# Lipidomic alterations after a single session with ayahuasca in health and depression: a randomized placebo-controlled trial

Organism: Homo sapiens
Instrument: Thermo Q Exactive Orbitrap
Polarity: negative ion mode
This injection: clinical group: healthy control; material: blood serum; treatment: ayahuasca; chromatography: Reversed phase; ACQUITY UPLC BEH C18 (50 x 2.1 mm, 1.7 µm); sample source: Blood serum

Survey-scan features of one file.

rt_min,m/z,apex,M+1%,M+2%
8.54,549.294,1.7e5,-,-
8.54,359.208,1.2e5,-,-
8.54,173.082,1.1e5,-,-
8.54,328.959,1.1e5,-,-
8.54,139.076,1.0e5,-,-
8.55,532.287,2.1e5,-,-
8.55,336.964,1.8e5,-,-
8.55,264.946,1.7e5,-,-
8.55,447.335,1.6e5,-,-
8.55,461.240,1.5e5,-,-
8.55,279.039,1.4e5,-,-
8.55,376.296,1.3e5,-,-
8.55,162.020,1.0e5,-,-
8.56,660.553,2.6e5,-,-
8.56,285.026,2.3e5,-,-
8.56,221.067,2.1e5,-,-
8.56,359.171,2.0e5,-,-
8.56,360.017,1.6e5,-,-
8.56,323.221,1.6e5,-,-
8.56,243.160,1.4e5,-,-
8.56,343.176,1.4e5,-,-
8.56,217.090,1.2e5,-,-
8.56,227.129,1.2e5,-,-
8.58,137.027,3.8e5,-,-
8.58,202.030,2.9e5,-,-
8.58,203.029,2.0e5,-,-
8.58,345.228,1.3e5,-,-
8.58,259.119,1.3e5,-,-
8.59,414.887,2.8e5,-,-
8.59,542.300,2.7e5,-,-
8.59,144.111,2.4e5,-,-
8.59,285.207,2.3e5,-,-
8.59,194.989,1.7e5,-,-
8.59,183.033,1.7e5,-,-
8.59,282.252,1.6e5,-,-
8.60,242.176,2.9e5,-,-
8.60,793.568,2.8e5,46,-
8.60,241.108,2.5e5,-,-
8.60,257.139,2.1e5,-,-
8.60,336.910,1.9e5,-,-
8.60,217.108,1.8e5,-,-
8.60,140.972,1.8e5,-,-
8.60,271.228,1.6e5,-,-
8.60,588.307,1.3e5,-,-
8.60,299.187,1.2e5,-,-
8.61,466.042,1.8e5,-,-
8.61,495.318,1.8e5,-,-
8.62,297.280,3.8e5,-,-
8.62,253.217,2.5e5,-,-
8.62,366.270,2.3e5,-,-
8.62,369.301,2.0e5,-,-
8.62,146.969,1.8e5,-,-
8.62,149.009,1.1e5,-,-
8.64,217.014,3.3e5,-,-
8.64,687.572,3.0e5,-,-
8.64,593.515,2.5e5,-,-
8.64,351.221,2.5e5,-,-
8.64,731.477,2.0e5,-,-
8.64,345.156,1.7e5,-,-
8.64,361.187,1.0e5,-,-
8.65,325.311,3.6e5,-,-
8.65,778.588,2.9e5,-,-
8.65,776.615,2.1e5,-,-
8.65,693.302,2.1e5,-,-
8.65,168.020,2.0e5,-,-
8.65,375.203,2.0e5,-,-
8.65,592.321,1.7e5,-,-
8.65,476.985,1.6e5,-,-
8.65,466.584,1.6e5,-,-
8.65,141.092,1.6e5,-,-
8.65,407.186,1.5e5,-,-
8.65,301.166,1.3e5,-,-
8.65,375.166,1.1e5,-,-
8.65,178.095,1.1e5,-,-
8.65,204.026,1.1e5,-,-
8.66,487.209,2.6e5,-,-
8.66,373.186,2.0e5,-,-
8.66,327.254,1.7e5,-,-
8.66,319.034,1.6e5,-,-
8.66,367.261,1.6e5,-,-
8.66,148.970,1.5e5,-,-
8.66,313.130,1.5e5,-,-
8.66,301.011,1.4e5,-,-
8.66,255.949,1.4e5,-,-
8.66,465.411,1.3e5,-,-
8.66,245.997,1.2e5,-,-
8.66,139.076,1.1e5,-,-
8.67,216.992,3.9e5,-,-
8.67,137.027,3.3e5,-,-
8.67,463.293,3.0e5,-,-
8.67,681.302,2.1e5,-,-
8.67,283.191,2.0e5,-,-
8.67,300.263,1.6e5,-,-
8.67,418.914,1.5e5,-,-
8.67,132.924,1.3e5,-,-
8.67,361.012,1.0e5,-,-
8.68,434.861,2.1e5,-,-
8.68,234.158,2.0e5,-,-
8.68,274.962,2.0e5,-,-
8.68,431.228,2.0e5,-,-
8.69,845.674,1.9e5,-,-
8.69,496.340,1.5e5,-,-
8.69,291.008,1.5e5,-,-
8.71,141.011,3.5e5,-,-
8.71,270.252,2.3e5,-,-
8.71,173.045,1.8e5,-,-
8.72,407.265,3.4e5,-,-
8.72,465.253,3.3e5,-,-
8.72,840.576,3.0e5,-,-
8.72,116.328,2.9e5,-,-
8.72,299.150,2.3e5,-,-
8.72,605.251,2.2e5,-,-
8.72,243.160,2.1e5,-,-
8.72,203.991,2.0e5,-,-
8.72,517.301,2.0e5,-,-
8.72,116.579,1.8e5,-,-
8.72,425.364,1.6e5,-,-
8.73,417.341,3.7e5,-,-
8.73,465.244,2.7e5,-,-
8.73,675.542,1.6e5,-,-
8.74,693.247,3.8e5,57,-
8.74,616.272,2.4e5,-,-
8.74,372.304,2.3e5,-,-
8.74,304.964,2.2e5,-,-
8.74,698.329,2.0e5,-,-
8.75,460.331,2.9e5,-,-
8.75,415.233,2.6e5,-,-
8.75,357.192,2.3e5,-,-
8.75,387.203,2.0e5,-,-
8.75,461.240,1.8e5,-,-
8.75,257.103,1.6e5,-,-
8.75,213.015,1.4e5,-,-
8.77,377.003,1.9e5,-,-
8.77,211.134,1.9e5,-,-
8.77,200.174,1.3e5,-,-
8.78,391.305,3.1e5,-,-
8.78,285.271,2.5e5,-,-
8.78,621.262,2.4e5,-,-
8.78,217.108,2.0e5,-,-
8.78,127.040,1.9e5,-,-
8.78,285.207,1.7e5,-,-
8.78,495.442,1.7e5,-,-
8.78,248.080,1.5e5,-,-
8.78,558.302,1.5e5,-,-
8.78,196.994,1.2e5,-,-
8.79,217.014,3.4e5,-,-
8.79,141.022,3.4e5,-,-
8.79,487.290,3.2e5,-,-
8.79,603.306,2.5e5,-,-
8.79,463.328,2.5e5,-,-
8.79,715.287,1.9e5,-,-
8.79,366.270,1.7e5,-,-
8.79,766.288,1.7e5,-,-
8.79,215.129,1.6e5,-,-
8.79,449.099,1.4e5,-,-
8.79,399.238,1.4e5,-,-
8.79,588.306,1.4e5,-,-
8.79,358.946,1.3e5,-,-
8.79,202.997,1.3e5,-,-
8.80,216.992,4.1e5,-,-
8.80,515.281,4.0e5,-,-
8.80,691.560,3.0e5,-,-
8.80,913.556,2.8e5,-,-
8.80,446.261,2.6e5,-,-
8.80,846.620,2.5e5,-,-
8.80,839.574,2.3e5,-,-
8.80,466.042,2.2e5,-,-
8.80,625.287,2.1e5,-,-
8.80,567.224,1.7e5,-,-
8.80,275.150,1.7e5,-,-
8.80,433.317,1.6e5,-,-
8.80,331.176,1.3e5,-,-
8.82,484.264,3.5e5,-,-
8.82,517.266,3.1e5,-,-
8.82,116.204,2.1e5,-,-
8.82,549.295,1.6e5,-,-
8.82,234.976,1.5e5,-,-
8.82,343.176,1.3e5,-,-
8.82,276.943,1.3e5,-,-
8.83,327.254,1.6e5,-,-
8.83,180.067,1.5e5,-,-
8.83,173.082,1.3e5,-,-
8.83,257.240,1.2e5,-,-
8.84,329.160,1.8e5,-,-
8.85,141.022,3.5e5,-,-
8.85,216.919,1.8e5,-,-
8.85,264.946,1.4e5,-,-
8.85,359.208,1.3e5,-,-
8.85,227.129,1.0e5,-,-
8.86,116.921,2.3e5,-,-
8.86,425.364,1.5e5,-,-
8.86,241.181,1.5e5,-,-
8.86,371.208,1.3e5,-,-
8.87,621.208,3.2e5,-,-
8.87,389.290,1.7e5,-,-
8.87,431.229,1.6e5,-,-
8.87,315.927,1.4e5,-,-
8.89,676.292,3.1e5,57,-
8.89,466.577,2.4e5,-,-
8.89,647.511,2.4e5,-,-
8.89,285.026,2.2e5,-,-
8.89,298.157,2.2e5,-,-
8.89,302.999,2.0e5,-,-
8.89,203.030,1.9e5,-,-
8.89,301.078,1.8e5,-,-
8.89,767.285,1.6e5,-,-
8.89,168.020,1.5e5,-,-
8.89,257.103,1.5e5,-,-
8.89,158.989,1.2e5,-,-
8.90,548.314,3.3e5,-,-
8.90,465.253,3.0e5,-,-
8.90,243.160,1.7e5,-,-
8.90,127.996,1.7e5,-,-
8.90,301.011,1.6e5,-,-
8.90,289.129,1.3e5,-,-
8.90,156.981,1.2e5,-,-
8.90,173.118,1.0e5,-,-
8.91,633.494,2.6e5,-,-
8.91,731.477,2.0e5,-,-
8.91,693.302,2.0e5,-,-
8.91,529.269,1.6e5,-,-
8.91,257.140,1.6e5,-,-
8.92,227.165,2.2e5,-,-
8.92,300.263,2.0e5,-,-
8.92,216.917,1.8e5,-,-
8.92,162.020,1.5e5,-,-
8.92,741.296,1.4e5,-,-
8.92,116.453,1.3e5,-,-
8.93,454.292,3.7e5,-,-
8.93,141.023,3.3e5,-,-
8.93,466.337,3.3e5,-,-
8.93,360.017,2.0e5,-,-
8.93,691.338,1.8e5,-,-
8.93,148.970,1.8e5,-,-
8.93,390.914,1.6e5,-,-
8.93,264.946,1.6e5,-,-
8.93,396.983,1.5e5,-,-
8.93,116.080,1.5e5,-,-
8.95,201.077,2.2e5,-,-
8.95,234.976,1.7e5,-,-
8.96,508.480,2.4e5,-,-
8.96,637.305,2.1e5,-,-
8.96,558.303,1.9e5,-,-
8.96,418.914,1.6e5,-,-
8.96,221.999,1.4e5,-,-
8.97,855.592,2.4e5,-,-
8.97,259.119,1.5e5,-,-
8.97,457.998,1.5e5,-,-
8.97,285.134,1.3e5,-,-
8.98,194.989,1.2e5,-,-
9.00,285.207,1.9e5,-,-
9.00,629.302,1.6e5,-,-
9.00,331.176,1.3e5,-,-
9.00,118.041,1.2e5,-,-
9.01,604.252,3.6e5,-,-
9.01,141.011,3.4e5,-,-
9.01,519.349,2.6e5,-,-
9.01,141.012,2.0e5,-,-
9.01,433.316,1.9e5,-,-
9.01,301.011,1.7e5,-,-
9.01,122.033,1.5e5,-,-
9.01,328.959,1.5e5,-,-
9.02,548.298,3.9e5,-,-
9.02,217.014,3.7e5,-,-
9.02,367.358,3.5e5,-,-
9.02,137.027,3.2e5,-,-
9.02,359.171,2.8e5,-,-
9.02,209.004,1.7e5,-,-
9.03,563.275,3.6e5,-,-
9.03,671.296,2.5e5,-,-
9.03,731.477,2.0e5,-,-
9.03,345.155,1.8e5,-,-
9.03,287.045,1.8e5,-,-
9.03,112.982,1.8e5,-,-
9.03,141.053,1.3e5,-,-
9.04,437.025,2.7e5,-,-
9.04,216.918,1.6e5,-,-
9.04,347.171,1.6e5,-,-
9.04,369.302,1.3e5,-,-
9.04,283.192,1.3e5,-,-
9.04,229.144,1.3e5,-,-
9.04,298.247,1.3e5,-,-
9.04,315.181,1.2e5,-,-
9.05,845.674,2.1e5,-,-
9.05,271.119,2.0e5,-,-
9.05,715.287,2.0e5,-,-
9.05,619.324,1.8e5,-,-
9.05,487.210,1.8e5,-,-
9.05,387.329,1.6e5,-,-
9.05,256.946,1.5e5,-,-
9.05,361.012,1.3e5,-,-
9.07,509.359,4.1e5,-,-
9.07,174.992,2.7e5,-,-
9.07,319.034,2.2e5,-,-
9.07,176.981,1.7e5,-,-
9.07,801.263,1.5e5,-,-
9.07,567.224,1.5e5,-,-
9.07,255.949,1.4e5,-,-
9.08,595.276,3.3e5,-,-
9.08,408.286,2.6e5,-,-
9.08,215.010,2.1e5,-,-
9.08,356.965,2.0e5,-,-
9.08,203.029,2.0e5,-,-
9.08,148.970,1.5e5,-,-
9.08,345.228,1.5e5,-,-
9.08,931.515,1.3e5,-,-
9.08,178.095,1.3e5,-,-
9.09,621.299,2.7e5,-,-
9.09,257.139,2.2e5,-,-
9.09,446.260,1.8e5,-,-
9.09,509.315,1.7e5,-,-
9.09,221.999,1.5e5,-,-
9.10,271.228,2.2e5,-,-
9.10,766.287,2.1e5,-,-
9.10,157.050,1.9e5,-,-
9.10,183.005,1.5e5,-,-
9.10,385.188,1.3e5,-,-
9.11,217.014,3.7e5,-,-
9.11,597.218,2.4e5,-,-
9.11,357.192,2.2e5,-,-
9.11,693.302,2.0e5,-,-
9.11,441.018,1.7e5,-,-
9.11,219.999,1.6e5,-,-
9.13,137.027,3.7e5,-,-
9.13,141.022,3.1e5,-,-
9.13,201.077,1.9e5,-,-
9.13,466.043,1.9e5,-,-
9.13,118.918,1.6e5,-,-
9.13,155.108,1.6e5,-,-
9.13,183.033,1.5e5,-,-
9.13,283.192,1.5e5,-,-
9.13,224.023,1.3e5,-,-
9.13,299.186,1.2e5,-,-
9.14,298.156,2.3e5,-,-
9.14,396.983,2.0e5,-,-
9.14,345.155,1.8e5,-,-
9.14,387.203,1.8e5,-,-
9.14,221.067,1.5e5,-,-
9.14,317.197,1.5e5,-,-
9.14,846.620,1.5e5,-,-
9.14,803.263,1.4e5,-,-
9.14,162.020,1.4e5,-,-
9.14,229.045,1.4e5,-,-
9.14,280.236,1.2e5,-,-
9.14,276.943,1.1e5,-,-
9.15,259.155,2.0e5,-,-
9.15,257.240,1.3e5,-,-
9.15,289.129,1.2e5,-,-
9.16,445.267,2.6e5,-,-
9.16,116.921,2.2e5,-,-
9.16,460.330,2.1e5,-,-
9.16,364.986,1.9e5,-,-
9.16,561.325,1.6e5,-,-
9.17,466.265,2.2e5,-,-
9.17,239.129,1.9e5,-,-
9.17,123.902,1.8e5,-,-
9.19,532.286,2.0e5,-,-
9.19,529.269,1.3e5,-,-
9.19,197.309,1.3e5,-,-
9.19,411.348,1.2e5,-,-
9.19,197.118,1.1e5,-,-
9.20,465.032,2.9e5,-,-
9.20,635.562,1.7e5,-,-
9.20,217.108,1.6e5,-,-
9.20,403.196,1.5e5,-,-
9.20,577.520,1.3e5,-,-
9.20,301.078,1.1e5,-,-
9.21,132.868,2.6e5,-,-
9.21,216.989,2.2e5,-,-
9.21,579.535,1.7e5,-,-
9.21,433.317,1.3e5,-,-
9.21,126.905,1.3e5,-,-
9.22,525.309,2.8e5,-,-
9.22,776.615,2.7e5,-,-
9.22,694.247,2.3e5,-,-
9.22,445.243,1.5e5,-,-
9.22,549.296,1.4e5,-,-
9.22,229.144,1.4e5,-,-
9.22,285.134,1.1e5,-,-
9.23,203.030,3.4e5,-,-
9.23,616.272,2.5e5,-,-
9.23,698.329,2.0e5,-,-
9.23,216.917,1.9e5,-,-
9.23,588.306,1.7e5,-,-
9.23,363.042,1.6e5,-,-
9.23,125.097,1.2e5,-,-
9.23,229.108,1.2e5,-,-
9.24,328.959,1.5e5,-,-
9.24,156.981,1.4e5,-,-
9.26,497.316,2.8e5,-,-
9.26,586.334,2.5e5,-,-
9.26,202.997,1.9e5,-,-
9.26,276.931,1.7e5,-,-
9.26,275.150,1.5e5,-,-
9.26,146.969,1.5e5,-,-
9.26,377.004,1.3e5,-,-
9.26,651.247,1.3e5,-,-
9.26,333.155,1.1e5,-,-
9.27,423.384,1.7e5,-,-
9.27,442.980,1.5e5,-,-
